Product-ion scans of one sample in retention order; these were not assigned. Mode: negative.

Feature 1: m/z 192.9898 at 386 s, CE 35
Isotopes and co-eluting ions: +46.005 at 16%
# dominant, above 60% of base peak
192.989
# major, 25-60%
102.933
# minor, 5-25%
68.995, 78.999, 92.995, 104.995, 116.996, 130.939, 130.992, 132.990, 144.990, 152.996, 173.002
# trace, below 5%
172.984

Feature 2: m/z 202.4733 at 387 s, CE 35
# dominant, above 60% of base peak
116.995
# major, 25-60%
116.928, 182.987
# minor, 5-25%
64.098, 117.928, 119.011, 154.992, 161.997, 165.874, 184.876

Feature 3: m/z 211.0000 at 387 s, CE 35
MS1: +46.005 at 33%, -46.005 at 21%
# dominant, above 60% of base peak
104.995, 170.987
# major, 25-60%
142.992, 190.994
# minor, 5-25%
92.995, 116.996, 130.992, 211.000
# trace, below 5%
60.961, 90.996, 94.994, 115.000, 123.005, 167.107

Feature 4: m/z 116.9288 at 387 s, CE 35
# dominant, above 60% of base peak
99.925, 116.928
# minor, 5-25%
73.029
# trace, below 5%
59.013

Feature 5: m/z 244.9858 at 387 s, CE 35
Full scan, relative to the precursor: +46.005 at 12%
# dominant, above 60% of base peak
180.989
# minor, 5-25%
68.995, 128.996, 176.996, 204.991, 244.988
# trace, below 5%
130.992, 145.108, 146.987, 156.990, 184.985, 197.003, 224.998

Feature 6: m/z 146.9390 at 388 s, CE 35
# dominant, above 60% of base peak
61.988
# minor, 5-25%
58.959, 68.995
# trace, below 5%
78.999, 102.948, 127.000

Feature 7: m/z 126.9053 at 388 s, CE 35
# dominant, above 60% of base peak
126.905
# trace, below 5%
55.019, 80.916, 83.050

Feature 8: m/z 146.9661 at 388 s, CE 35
# dominant, above 60% of base peak
61.988
# minor, 5-25%
58.959, 68.995
# trace, below 5%
59.013, 78.998, 99.005, 102.948

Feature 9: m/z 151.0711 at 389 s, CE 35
# dominant, above 60% of base peak
88.067, 106.077
# major, 25-60%
86.051, 151.070
# minor, 5-25%
75.005, 103.000, 130.994
# trace, below 5%
54.999, 107.050, 109.040, 111.005, 133.060

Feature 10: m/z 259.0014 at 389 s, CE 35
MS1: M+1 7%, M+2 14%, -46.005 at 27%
# dominant, above 60% of base peak
154.992, 174.998
# major, 25-60%
102.948, 146.938, 199.133
# minor, 5-25%
58.959, 59.014, 170.987, 192.989, 195.005, 197.154, 198.982, 221.842, 259.001

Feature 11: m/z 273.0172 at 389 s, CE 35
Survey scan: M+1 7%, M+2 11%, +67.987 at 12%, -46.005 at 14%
# dominant, above 60% of base peak
169.007
# major, 25-60%
92.995, 128.995, 149.001
# minor, 5-25%
116.995, 142.992, 181.782, 189.014, 192.991, 208.984, 212.997, 214.993, 232.984, 273.015

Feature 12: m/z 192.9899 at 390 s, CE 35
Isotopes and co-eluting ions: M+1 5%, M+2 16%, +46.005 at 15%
# dominant, above 60% of base peak
192.989
# minor, 5-25%
102.933, 104.995, 116.995, 130.939, 132.990, 144.990, 152.997, 173.002
# trace, below 5%
68.996, 86.950, 94.994, 146.923, 172.985

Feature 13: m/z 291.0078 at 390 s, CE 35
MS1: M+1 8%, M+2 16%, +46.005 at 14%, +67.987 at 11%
# dominant, above 60% of base peak
116.995, 166.992, 186.998
# minor, 5-25%
92.995, 100.934, 207.004
# trace, below 5%
60.914, 163.977, 230.977

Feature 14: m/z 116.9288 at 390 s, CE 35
# dominant, above 60% of base peak
99.925, 116.928
# minor, 5-25%
73.029
# trace, below 5%
59.014, 66.999, 99.008

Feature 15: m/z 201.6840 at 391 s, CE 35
# dominant, above 60% of base peak
116.928
# major, 25-60%
53.082, 94.994, 99.925, 110.970, 129.029, 129.037, 132.990, 137.001, 160.985
# minor, 5-25%
66.066, 139.851, 161.997

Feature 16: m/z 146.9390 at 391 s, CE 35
# dominant, above 60% of base peak
61.988
# minor, 5-25%
58.959, 68.995, 102.949
# trace, below 5%
59.014, 78.999, 99.005, 127.000

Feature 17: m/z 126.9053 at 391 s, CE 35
# dominant, above 60% of base peak
126.905
# trace, below 5%
55.019, 80.916, 83.050, 104.942, 118.019

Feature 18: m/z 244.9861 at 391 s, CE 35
# dominant, above 60% of base peak
180.989
# minor, 5-25%
68.996, 128.996, 156.990, 204.991, 224.998, 244.987
# trace, below 5%
59.014, 94.039, 146.987, 149.810, 176.997, 205.009, 230.930

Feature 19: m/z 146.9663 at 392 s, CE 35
# dominant, above 60% of base peak
61.988
# minor, 5-25%
58.959, 68.995
# trace, below 5%
59.013, 78.998, 99.005, 102.948

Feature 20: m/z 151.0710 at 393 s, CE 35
# dominant, above 60% of base peak
88.067, 106.077
# major, 25-60%
86.051, 151.070
# minor, 5-25%
130.995
# trace, below 5%
54.079, 79.911, 81.046, 103.000, 107.050, 111.005, 133.060, 137.031

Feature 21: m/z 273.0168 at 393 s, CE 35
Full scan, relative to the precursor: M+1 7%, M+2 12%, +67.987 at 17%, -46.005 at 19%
# dominant, above 60% of base peak
169.007
# major, 25-60%
128.996, 149.001, 189.014
# minor, 5-25%
92.995, 142.992, 166.992, 208.983, 212.997, 214.993, 232.984, 252.991, 253.009, 273.016

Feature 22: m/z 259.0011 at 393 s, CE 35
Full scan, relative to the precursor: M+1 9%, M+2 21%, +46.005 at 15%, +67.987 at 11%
# dominant, above 60% of base peak
154.992, 174.998
# major, 25-60%
102.948
# minor, 5-25%
58.959, 116.995, 146.938, 151.000, 170.987, 190.992, 192.989, 195.005, 219.006, 223.839, 238.993

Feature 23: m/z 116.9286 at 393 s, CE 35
# dominant, above 60% of base peak
99.925
# major, 25-60%
116.928
# minor, 5-25%
73.029
# trace, below 5%
59.013

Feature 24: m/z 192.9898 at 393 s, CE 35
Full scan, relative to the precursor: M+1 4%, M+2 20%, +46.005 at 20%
# dominant, above 60% of base peak
192.989
# major, 25-60%
102.933, 130.939
# minor, 5-25%
104.995, 116.995, 132.990, 144.990, 152.996, 173.002
# trace, below 5%
51.983, 89.021, 117.067, 154.890, 179.975

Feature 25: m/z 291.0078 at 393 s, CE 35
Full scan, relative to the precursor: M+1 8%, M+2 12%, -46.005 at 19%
# dominant, above 60% of base peak
166.992, 186.998
# major, 25-60%
116.995, 207.004
# minor, 5-25%
210.982, 227.011, 230.988, 291.008
# trace, below 5%
92.995, 123.911, 130.019, 182.987

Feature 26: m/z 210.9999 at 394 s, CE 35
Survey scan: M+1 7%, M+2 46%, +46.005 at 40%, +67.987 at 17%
# dominant, above 60% of base peak
104.995, 142.992, 170.987
# major, 25-60%
92.995, 190.993
# minor, 5-25%
116.995, 120.990, 123.005, 130.992, 158.896, 210.999
# trace, below 5%
53.903, 59.960

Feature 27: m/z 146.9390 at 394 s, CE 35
# dominant, above 60% of base peak
61.988
# minor, 5-25%
58.959, 68.995
# trace, below 5%
59.014, 78.999, 102.948, 118.966, 127.000

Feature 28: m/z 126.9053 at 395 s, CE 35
# dominant, above 60% of base peak
126.905
# minor, 5-25%
83.050
# trace, below 5%
55.019, 114.157

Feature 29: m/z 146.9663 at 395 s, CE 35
# dominant, above 60% of base peak
61.988
# minor, 5-25%
58.959, 68.995, 102.948
# trace, below 5%
56.943, 59.013, 78.999, 99.005, 126.999

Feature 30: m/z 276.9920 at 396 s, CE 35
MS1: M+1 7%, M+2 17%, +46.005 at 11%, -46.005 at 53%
# dominant, above 60% of base peak
192.989
# trace, below 5%
70.020, 109.066, 188.996, 212.996, 216.991, 236.998, 247.854, 257.004, 276.993

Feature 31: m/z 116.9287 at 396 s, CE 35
# dominant, above 60% of base peak
99.925, 116.928
# minor, 5-25%
73.029
# trace, below 5%
59.013

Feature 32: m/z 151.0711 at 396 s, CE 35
# dominant, above 60% of base peak
88.067, 106.077
# major, 25-60%
86.051, 151.070
# minor, 5-25%
107.050
# trace, below 5%
81.046, 103.000, 130.994, 133.060

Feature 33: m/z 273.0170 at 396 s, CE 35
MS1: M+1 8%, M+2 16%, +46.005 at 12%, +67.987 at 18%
# dominant, above 60% of base peak
169.008
# major, 25-60%
128.995, 149.002
# minor, 5-25%
92.996, 116.995, 142.992, 189.015, 192.991, 208.984, 212.997, 214.993, 232.984, 252.991, 273.016

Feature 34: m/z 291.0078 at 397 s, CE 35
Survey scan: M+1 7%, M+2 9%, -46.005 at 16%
# dominant, above 60% of base peak
186.998
# major, 25-60%
116.995, 166.992, 207.004
# minor, 5-25%
182.987, 210.982, 227.011, 230.988
# trace, below 5%
68.995, 92.996, 202.993, 250.994, 271.001, 291.007

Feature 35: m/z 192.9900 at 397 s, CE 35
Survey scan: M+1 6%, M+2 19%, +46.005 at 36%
# dominant, above 60% of base peak
192.989
# major, 25-60%
102.933, 130.939
# minor, 5-25%
68.996, 104.995, 116.995, 132.990, 144.990, 152.996, 172.985, 173.003
# trace, below 5%
86.950, 92.995, 130.992

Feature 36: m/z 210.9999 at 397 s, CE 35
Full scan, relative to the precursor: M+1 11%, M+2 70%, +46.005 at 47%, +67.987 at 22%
# dominant, above 60% of base peak
104.995, 170.987, 190.993
# major, 25-60%
92.995, 142.992
# minor, 5-25%
68.996, 94.993, 108.990, 116.995, 120.990, 130.992, 182.987, 198.815, 211.000

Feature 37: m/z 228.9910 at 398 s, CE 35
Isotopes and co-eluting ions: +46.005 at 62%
# dominant, above 60% of base peak
92.995, 112.985, 142.992
# major, 25-60%
68.995, 180.989, 228.990
# minor, 5-25%
140.995, 159.007, 161.001, 182.988, 188.997, 208.983, 209.002
# trace, below 5%
168.990

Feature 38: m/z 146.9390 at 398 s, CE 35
# dominant, above 60% of base peak
61.988
# minor, 5-25%
68.995
# trace, below 5%
58.959, 59.013, 78.999, 102.949, 127.000

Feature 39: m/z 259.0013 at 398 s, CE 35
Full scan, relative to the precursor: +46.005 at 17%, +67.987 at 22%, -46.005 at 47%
# dominant, above 60% of base peak
154.992
# major, 25-60%
102.948, 146.938, 174.998
# minor, 5-25%
58.959, 104.995, 170.987, 190.993, 192.989, 195.005, 198.982, 218.987, 238.993, 259.000

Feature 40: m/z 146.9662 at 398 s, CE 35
# dominant, above 60% of base peak
61.988
# trace, below 5%
58.959, 59.014, 68.995, 78.999, 99.005, 102.949, 118.966

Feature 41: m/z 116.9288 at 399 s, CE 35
# dominant, above 60% of base peak
99.925, 116.928
# minor, 5-25%
73.029
# trace, below 5%
59.013, 66.999

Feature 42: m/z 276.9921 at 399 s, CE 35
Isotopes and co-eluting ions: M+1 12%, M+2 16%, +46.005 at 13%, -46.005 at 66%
# dominant, above 60% of base peak
192.989
# trace, below 5%
116.996, 140.995, 168.990, 188.997, 212.995, 216.991, 236.997, 257.005, 276.993

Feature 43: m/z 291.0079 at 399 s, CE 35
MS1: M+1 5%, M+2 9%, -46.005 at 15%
# dominant, above 60% of base peak
166.992, 186.998
# major, 25-60%
116.995, 207.005
# minor, 5-25%
182.987, 202.993, 210.982, 227.011, 230.988, 250.995, 271.000, 291.007
# trace, below 5%
92.996, 270.984

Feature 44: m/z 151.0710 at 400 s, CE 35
# dominant, above 60% of base peak
88.067, 106.077
# major, 25-60%
86.051, 151.070
# minor, 5-25%
133.060
# trace, below 5%
75.005, 82.030, 107.050, 109.040, 130.995

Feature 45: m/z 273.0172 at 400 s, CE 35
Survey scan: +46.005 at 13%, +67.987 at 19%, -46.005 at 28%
# dominant, above 60% of base peak
169.008
# major, 25-60%
128.995, 149.002, 232.984
# minor, 5-25%
92.995, 116.995, 164.996, 166.992, 189.014, 212.997, 214.993, 252.991, 253.010, 273.016

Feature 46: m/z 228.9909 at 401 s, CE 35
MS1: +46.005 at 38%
# dominant, above 60% of base peak
92.995, 112.985, 142.992
# major, 25-60%
68.995, 228.990
# minor, 5-25%
140.995, 161.002, 180.989, 182.988, 188.996, 208.984, 209.003
# trace, below 5%
130.992, 181.008

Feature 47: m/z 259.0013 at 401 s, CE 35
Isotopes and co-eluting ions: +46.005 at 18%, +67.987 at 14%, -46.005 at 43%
# dominant, above 60% of base peak
154.992
# major, 25-60%
102.948, 146.938, 174.998
# minor, 5-25%
58.959, 170.987, 190.992, 192.989, 195.005, 198.982, 199.000, 218.987, 238.994, 259.000

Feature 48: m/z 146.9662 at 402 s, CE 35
# dominant, above 60% of base peak
61.988
# minor, 5-25%
58.959
# trace, below 5%
59.013, 68.995, 78.998, 102.948

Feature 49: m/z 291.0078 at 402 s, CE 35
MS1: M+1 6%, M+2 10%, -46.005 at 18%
# dominant, above 60% of base peak
166.992, 186.998
# major, 25-60%
116.995, 207.004
# minor, 5-25%
92.996, 182.987, 202.993, 210.982, 227.011, 230.988, 250.994, 271.000, 291.007
# trace, below 5%
270.983

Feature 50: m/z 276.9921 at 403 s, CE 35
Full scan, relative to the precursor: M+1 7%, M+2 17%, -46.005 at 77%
# dominant, above 60% of base peak
192.989
# minor, 5-25%
212.995
# trace, below 5%
120.986, 121.847, 136.985, 140.995, 188.996, 209.002, 216.991, 228.989, 236.998, 256.985, 257.003, 276.992

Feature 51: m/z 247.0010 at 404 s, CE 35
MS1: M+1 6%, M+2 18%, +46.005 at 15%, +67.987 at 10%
# dominant, above 60% of base peak
92.995, 176.998
# major, 25-60%
94.995, 113.002, 178.992, 247.000
# minor, 5-25%
68.995, 112.985, 128.996, 140.995, 198.999, 206.987, 207.007, 226.993

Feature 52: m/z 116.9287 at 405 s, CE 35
# dominant, above 60% of base peak
99.925, 116.928
# minor, 5-25%
73.029
# trace, below 5%
59.014, 66.999

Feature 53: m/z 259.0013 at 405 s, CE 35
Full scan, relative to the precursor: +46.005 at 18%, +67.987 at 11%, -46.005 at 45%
# dominant, above 60% of base peak
154.992
# major, 25-60%
102.948, 174.998
# minor, 5-25%
123.004, 142.993, 146.938, 167.805, 170.987, 190.992, 192.989, 195.004, 198.982, 218.987, 238.994

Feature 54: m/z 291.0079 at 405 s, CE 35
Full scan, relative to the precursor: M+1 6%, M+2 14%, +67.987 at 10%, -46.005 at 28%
# dominant, above 60% of base peak
166.992, 186.998
# major, 25-60%
116.995, 207.004
# minor, 5-25%
182.987, 210.982, 230.988
# trace, below 5%
74.978, 88.958, 92.995, 100.933, 227.011, 268.740, 270.999

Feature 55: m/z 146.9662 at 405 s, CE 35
# dominant, above 60% of base peak
61.988
# minor, 5-25%
58.959, 68.995
# trace, below 5%
59.013, 78.999, 99.005, 102.948, 118.966

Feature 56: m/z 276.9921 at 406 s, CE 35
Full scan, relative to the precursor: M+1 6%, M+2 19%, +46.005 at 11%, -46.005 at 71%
# dominant, above 60% of base peak
192.989
# minor, 5-25%
212.996, 216.991, 276.991
# trace, below 5%
111.006, 115.995, 127.000, 138.840, 162.999, 164.009, 183.004, 188.997, 236.998, 256.985

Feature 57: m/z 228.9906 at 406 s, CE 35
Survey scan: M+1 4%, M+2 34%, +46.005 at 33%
# dominant, above 60% of base peak
92.995
# major, 25-60%
112.985, 142.992
# minor, 5-25%
68.995, 140.995, 161.001, 180.989, 182.988, 188.996, 208.983, 209.002, 228.990
# trace, below 5%
118.992, 130.992

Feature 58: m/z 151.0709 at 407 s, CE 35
# dominant, above 60% of base peak
88.067, 106.077
# major, 25-60%
86.051, 151.070
# minor, 5-25%
75.005
# trace, below 5%
82.030, 103.000, 107.050, 109.040, 111.005, 123.045, 130.995

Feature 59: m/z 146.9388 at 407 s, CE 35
# dominant, above 60% of base peak
61.988
# minor, 5-25%
58.959, 68.995, 102.948
# trace, below 5%
56.943, 59.014, 78.999, 99.005, 118.966, 127.000

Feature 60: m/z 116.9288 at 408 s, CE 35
# dominant, above 60% of base peak
99.925, 116.928
# minor, 5-25%
73.029
# trace, below 5%
59.013, 66.999, 99.009

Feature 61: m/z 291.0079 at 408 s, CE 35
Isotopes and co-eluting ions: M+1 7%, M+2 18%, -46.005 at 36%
# dominant, above 60% of base peak
166.992, 186.998
# major, 25-60%
116.995, 207.004
# minor, 5-25%
182.987, 210.982, 230.988, 250.994
# trace, below 5%
92.996, 202.993, 204.989, 227.010, 271.000, 291.006

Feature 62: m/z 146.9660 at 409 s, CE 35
# dominant, above 60% of base peak
61.988
# minor, 5-25%
58.959, 68.995
# trace, below 5%
56.943, 59.013, 78.999, 99.005, 102.949

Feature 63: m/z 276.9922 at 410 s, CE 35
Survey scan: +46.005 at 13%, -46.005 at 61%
# dominant, above 60% of base peak
192.989
# minor, 5-25%
111.006, 162.998, 212.995, 216.991, 236.998, 256.985, 276.992
# trace, below 5%
92.995, 128.996, 188.997, 206.988, 209.002, 257.003

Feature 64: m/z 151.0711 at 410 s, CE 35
# dominant, above 60% of base peak
88.067, 106.077
# major, 25-60%
86.051, 151.070
# minor, 5-25%
107.050
# trace, below 5%
75.005, 103.000, 109.040, 111.005, 123.056, 130.994, 133.060

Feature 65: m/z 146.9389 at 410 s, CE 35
# dominant, above 60% of base peak
61.988
# minor, 5-25%
58.959, 68.995
# trace, below 5%
56.943, 59.013, 78.999, 99.005, 102.948, 118.966

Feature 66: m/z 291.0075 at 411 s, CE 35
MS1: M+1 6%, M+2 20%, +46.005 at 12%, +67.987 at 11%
# dominant, above 60% of base peak
166.992, 186.998
# major, 25-60%
116.995, 207.004
# minor, 5-25%
92.995, 182.987, 202.992, 230.988, 270.999
# trace, below 5%
68.073, 93.999

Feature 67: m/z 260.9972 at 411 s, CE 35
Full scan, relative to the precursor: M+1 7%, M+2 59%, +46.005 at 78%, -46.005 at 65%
# dominant, above 60% of base peak
154.992
# major, 25-60%
104.996, 220.984
# minor, 5-25%
59.014, 60.033, 92.996, 102.934, 144.990, 152.996, 170.987, 192.990, 200.996, 221.003, 260.997

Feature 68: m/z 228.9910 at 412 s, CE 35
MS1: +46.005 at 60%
# dominant, above 60% of base peak
92.995, 112.985
# major, 25-60%
68.995, 142.992, 182.988, 208.984, 228.990
# minor, 5-25%
118.992, 140.995, 161.002, 168.989, 180.989, 188.997, 209.002

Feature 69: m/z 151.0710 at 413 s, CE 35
# dominant, above 60% of base peak
88.067, 106.077
# major, 25-60%
86.051, 151.070
# minor, 5-25%
58.898, 59.074, 90.999, 107.050, 133.060, 147.086

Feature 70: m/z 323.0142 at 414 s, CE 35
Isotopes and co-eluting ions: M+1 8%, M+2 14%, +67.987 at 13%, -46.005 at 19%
# dominant, above 60% of base peak
178.992, 198.998, 219.004
# minor, 5-25%
60.909, 128.996, 192.990, 211.167, 214.993, 232.246, 239.010, 242.989, 262.994, 264.807, 282.981

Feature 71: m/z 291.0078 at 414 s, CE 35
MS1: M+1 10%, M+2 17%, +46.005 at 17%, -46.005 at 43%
# dominant, above 60% of base peak
186.998
# major, 25-60%
116.995, 166.992, 207.004
# minor, 5-25%
92.995, 189.232, 202.993, 230.988, 250.994, 291.006
# trace, below 5%
69.076, 182.987, 200.123, 276.932

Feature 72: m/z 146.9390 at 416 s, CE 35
# dominant, above 60% of base peak
61.988
# minor, 5-25%
56.943, 58.959, 68.995, 102.948
# trace, below 5%
59.014, 78.999, 90.913, 126.077, 127.000

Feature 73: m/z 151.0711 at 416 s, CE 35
# dominant, above 60% of base peak
88.067, 106.077
# major, 25-60%
86.051, 151.070
# trace, below 5%
95.037, 119.044, 133.912

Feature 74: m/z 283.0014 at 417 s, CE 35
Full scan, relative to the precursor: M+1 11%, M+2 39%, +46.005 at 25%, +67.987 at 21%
# dominant, above 60% of base peak
128.995, 166.992, 194.987, 214.993, 222.981, 242.988, 283.000
# major, 25-60%
156.991, 178.992, 262.994
# minor, 5-25%
64.021, 116.995, 129.015, 149.871

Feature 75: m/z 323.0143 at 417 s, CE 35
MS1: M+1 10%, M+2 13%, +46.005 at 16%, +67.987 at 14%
# dominant, above 60% of base peak
178.992, 198.998
# major, 25-60%
219.004
# minor, 5-25%
128.996, 147.010, 148.066, 162.998, 222.982, 239.011, 242.988, 259.017, 262.994

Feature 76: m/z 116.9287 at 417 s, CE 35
# dominant, above 60% of base peak
99.925, 116.928
# major, 25-60%
73.029
# trace, below 5%
55.062, 59.014, 66.999, 74.024, 89.014, 96.018, 99.008

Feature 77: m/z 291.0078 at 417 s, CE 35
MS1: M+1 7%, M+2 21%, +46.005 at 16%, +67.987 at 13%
# dominant, above 60% of base peak
166.992, 186.998
# major, 25-60%
116.995, 207.004
# minor, 5-25%
92.995, 143.103, 182.987, 204.989, 230.987, 231.007, 270.982, 270.999, 272.713, 281.731

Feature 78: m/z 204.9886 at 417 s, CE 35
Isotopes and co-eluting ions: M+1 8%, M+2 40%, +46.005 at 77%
# dominant, above 60% of base peak
116.995
# major, 25-60%
164.996, 204.989
# minor, 5-25%
68.995, 137.001, 144.990, 154.992, 185.003
# trace, below 5%
62.930, 76.078, 92.995, 97.114, 135.005, 172.952

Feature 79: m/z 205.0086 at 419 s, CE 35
# dominant, above 60% of base peak
116.995
# major, 25-60%
164.996
# minor, 5-25%
68.995, 137.002, 144.990
# trace, below 5%
55.071, 92.995, 94.993, 98.023, 185.003

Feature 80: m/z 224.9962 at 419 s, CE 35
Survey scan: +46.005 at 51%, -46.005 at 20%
# dominant, above 60% of base peak
204.989
# major, 25-60%
116.995, 224.996
# minor, 5-25%
68.995, 92.995, 128.996, 129.894, 130.992, 154.992, 156.990, 164.996, 175.958, 176.996, 185.003

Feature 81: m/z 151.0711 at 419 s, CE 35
# dominant, above 60% of base peak
88.067, 106.077
# major, 25-60%
86.051, 151.070
# trace, below 5%
62.091, 107.050

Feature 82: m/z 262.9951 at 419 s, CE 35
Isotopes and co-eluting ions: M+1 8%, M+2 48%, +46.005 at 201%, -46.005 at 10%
# dominant, above 60% of base peak
128.995, 194.987, 222.982, 242.988
# major, 25-60%
116.995, 156.990, 166.992, 262.994
# minor, 5-25%
111.120, 134.059, 178.992, 214.994, 222.999, 243.005

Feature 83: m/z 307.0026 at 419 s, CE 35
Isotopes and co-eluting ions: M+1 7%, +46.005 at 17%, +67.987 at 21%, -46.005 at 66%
# dominant, above 60% of base peak
94.995, 154.992, 173.002, 182.987, 202.993, 266.987
# major, 25-60%
102.957, 104.995, 111.006, 116.995, 128.996, 142.993, 170.987, 222.999

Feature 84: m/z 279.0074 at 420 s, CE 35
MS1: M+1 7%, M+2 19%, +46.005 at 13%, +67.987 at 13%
# dominant, above 60% of base peak
68.995, 112.985, 145.008
# major, 25-60%
209.003
# minor, 5-25%
94.994, 104.995, 116.995, 120.990, 125.001, 170.987, 218.987, 238.994, 259.000, 279.006

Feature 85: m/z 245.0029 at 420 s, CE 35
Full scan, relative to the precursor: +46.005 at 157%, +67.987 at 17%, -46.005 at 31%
# dominant, above 60% of base peak
204.989
# major, 25-60%
224.996
# minor, 5-25%
68.995, 128.995, 154.992, 156.990, 176.996, 180.989, 184.985, 245.002
# trace, below 5%
58.034, 62.091, 83.050

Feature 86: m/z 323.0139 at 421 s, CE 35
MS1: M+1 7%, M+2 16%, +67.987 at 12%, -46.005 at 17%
# dominant, above 60% of base peak
178.992, 198.998, 219.004
# major, 25-60%
239.011
# minor, 5-25%
128.995, 192.989, 194.988, 214.993, 222.982, 242.988, 262.993, 283.000, 303.008, 323.013

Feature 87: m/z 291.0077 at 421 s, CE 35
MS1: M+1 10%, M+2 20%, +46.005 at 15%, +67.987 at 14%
# dominant, above 60% of base peak
166.992, 186.998
# major, 25-60%
116.995, 207.004
# minor, 5-25%
70.088, 83.994, 91.935, 92.995, 117.138, 228.986, 230.987, 250.994

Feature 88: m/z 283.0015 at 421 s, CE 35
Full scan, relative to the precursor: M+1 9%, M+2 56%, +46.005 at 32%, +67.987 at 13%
# dominant, above 60% of base peak
128.995, 194.987, 214.993, 222.982, 242.988, 283.000
# major, 25-60%
116.996, 154.993, 156.990, 159.006, 166.992, 178.992, 262.995
# minor, 5-25%
176.997

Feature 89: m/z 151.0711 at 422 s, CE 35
# dominant, above 60% of base peak
88.067, 106.077
# major, 25-60%
86.051, 151.070
# trace, below 5%
82.077, 107.050, 109.040, 119.032, 133.060

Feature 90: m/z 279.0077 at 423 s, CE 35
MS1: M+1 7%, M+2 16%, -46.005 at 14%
# dominant, above 60% of base peak
145.008
# major, 25-60%
68.995, 112.985, 209.003
# minor, 5-25%
92.995, 104.995, 125.001, 170.987, 190.992, 218.987, 238.993
# trace, below 5%
120.990, 168.991, 258.999

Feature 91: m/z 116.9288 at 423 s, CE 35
# dominant, above 60% of base peak
99.925, 116.928
# major, 25-60%
73.029
# trace, below 5%
59.014, 66.999, 75.008, 99.008

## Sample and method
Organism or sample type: Homo sapiens
MS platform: Thermo Orbitrap Fusion Lumos Tribrid
Preparation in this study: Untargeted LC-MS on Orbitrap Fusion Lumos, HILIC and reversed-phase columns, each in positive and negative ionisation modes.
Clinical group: leukemia
Method: reversed-phase negative mode
Material: pre-infusion CD19 CAR-T cells
This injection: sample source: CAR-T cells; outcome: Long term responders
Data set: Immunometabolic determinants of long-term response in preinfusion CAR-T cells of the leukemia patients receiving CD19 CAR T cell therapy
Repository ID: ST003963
